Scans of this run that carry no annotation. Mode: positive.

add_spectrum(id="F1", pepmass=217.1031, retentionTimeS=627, data=[
    (217.1028,100),
    (207.1339,15),
    (198.1279,11),
    (149.0075,11),
    (151.9315,10),
    (174.9561,10),
    (134.8832,10),
    (198.0090,9),
    (112.9918,9),
    (177.9810,8),
    (130.9975,8),
    (153.9364,7),
    (175.0956,7),
    (113.0932,7),
    (131.9726,6)
])

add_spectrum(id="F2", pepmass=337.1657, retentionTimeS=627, data=[
    (337.1651,100),
    (185.0120,32),
    (189.0030,24),
    (335.1501,17),
    (177.0069,16),
    (335.1734,15),
    (190.9969,14),
    (173.0916,14),
    (187.0400,14),
    (184.9727,14),
    (241.0428,14),
    (193.0328,13),
    (169.0039,13),
    (229.0446,12),
    (241.0621,12),
    (197.0125,12),
    (240.0490,12),
    (186.9886,11)
])

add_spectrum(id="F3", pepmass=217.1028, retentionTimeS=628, data=[
    (217.1028,100),
    (149.0113,12),
    (207.1325,11),
    (184.0837,6),
    (174.8648,6),
    (199.1277,6),
    (167.0247,5),
    (175.9656,5),
    (177.0030,5),
    (199.0841,4)
])

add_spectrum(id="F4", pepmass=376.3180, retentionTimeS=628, data=[
    (376.3204,100),
    (337.1600,16),
    (187.0542,12),
    (189.0076,12),
    (217.1353,11),
    (305.0932,11),
    (352.1803,11),
    (170.9654,11),
    (204.9991,11),
    (315.1836,10),
    (137.1278,10),
    (340.1504,10),
    (157.0197,10),
    (283.2408,10),
    (351.9713,9),
    (215.0759,9),
    (246.8246,9),
    (335.1430,9)
])

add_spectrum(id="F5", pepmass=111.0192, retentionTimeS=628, data=[
    (100.0125,100),
    (88.0031,82),
    (78.9982,61),
    (109.0172,58),
    (97.9999,32),
    (101.0124,23),
    (97.0121,22),
    (87.0012,21),
    (89.0034,21),
    (99.0111,17),
    (91.0068,13),
    (83.9951,11),
    (106.0093,10),
    (100.1236,8)
])

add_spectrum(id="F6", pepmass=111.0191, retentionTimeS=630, data=[
    (97.0084,100),
    (88.0047,69),
    (100.0119,31),
    (101.0090,24),
    (83.9938,23),
    (106.0134,18),
    (88.9993,16),
    (91.0058,14),
    (87.9849,11),
    (79.0002,10),
    (87.0045,9),
    (98.0033,9),
    (83.0591,9),
    (109.0187,8),
    (107.0107,7)
])

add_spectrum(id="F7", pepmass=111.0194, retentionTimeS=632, data=[
    (88.0041,100),
    (97.0086,57),
    (100.0113,28),
    (109.0186,27),
    (78.9964,22),
    (91.0057,19),
    (107.0110,14),
    (98.0010,14),
    (84.9925,13),
    (93.0025,12),
    (79.9943,11),
    (88.1119,4)
])

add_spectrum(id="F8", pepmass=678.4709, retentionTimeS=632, data=[
    (184.0727,100),
    (678.4764,85),
    (579.5134,6),
    (177.1100,6),
    (350.2989,6),
    (300.9314,5),
    (166.0613,5),
    (620.5353,5),
    (310.8152,5),
    (637.6476,5),
    (236.1615,5),
    (179.0410,4),
    (180.9563,4),
    (293.1166,4),
    (390.9070,4),
    (184.8451,4),
    (429.7145,4),
    (183.8728,4)
])

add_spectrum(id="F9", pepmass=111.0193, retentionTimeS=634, data=[
    (88.0033,100),
    (97.0089,53),
    (100.0117,31),
    (78.9991,22),
    (92.0050,20),
    (83.9962,10),
    (88.9982,10),
    (100.9998,9),
    (106.0107,6),
    (74.9352,5),
    (98.0075,4)
])

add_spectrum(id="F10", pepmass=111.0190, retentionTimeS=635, data=[
    (88.0034,100),
    (97.0095,69),
    (78.9978,62),
    (100.0123,55),
    (91.0070,28),
    (109.0259,24),
    (96.0065,23),
    (79.9977,19),
    (94.9957,16),
    (89.0002,15),
    (107.0105,15),
    (79.0145,13),
    (90.0029,12)
])

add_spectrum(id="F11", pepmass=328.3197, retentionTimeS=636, data=[
    (328.3152,100),
    (310.3125,13),
    (132.9905,11),
    (183.7774,11),
    (326.3998,11),
    (263.1674,10),
    (285.9272,10),
    (286.3065,9),
    (309.6983,9),
    (128.9987,9),
    (171.1321,9),
    (286.9030,9),
    (193.0826,8),
    (311.3072,8),
    (197.0705,7),
    (261.8936,7),
    (251.8377,7),
    (217.8827,6)
])

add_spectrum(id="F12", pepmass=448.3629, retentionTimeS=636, data=[
    (448.3600,100),
    (149.0217,25),
    (171.1333,22),
    (426.2433,19),
    (150.0512,18),
    (113.0723,17),
    (404.7533,16),
    (156.8974,15),
    (427.3190,15),
    (389.2692,14),
    (407.3301,14),
    (313.1913,14),
    (373.0051,14),
    (427.8391,14),
    (434.2110,14),
    (135.1146,13),
    (142.0274,13),
    (345.9859,13)
])

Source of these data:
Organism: Mus musculus
Instrument: maXis
Study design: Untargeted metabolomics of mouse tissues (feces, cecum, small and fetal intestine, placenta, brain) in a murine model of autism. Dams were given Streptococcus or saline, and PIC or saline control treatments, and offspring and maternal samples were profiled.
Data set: CalTech murine model autism study
Tags: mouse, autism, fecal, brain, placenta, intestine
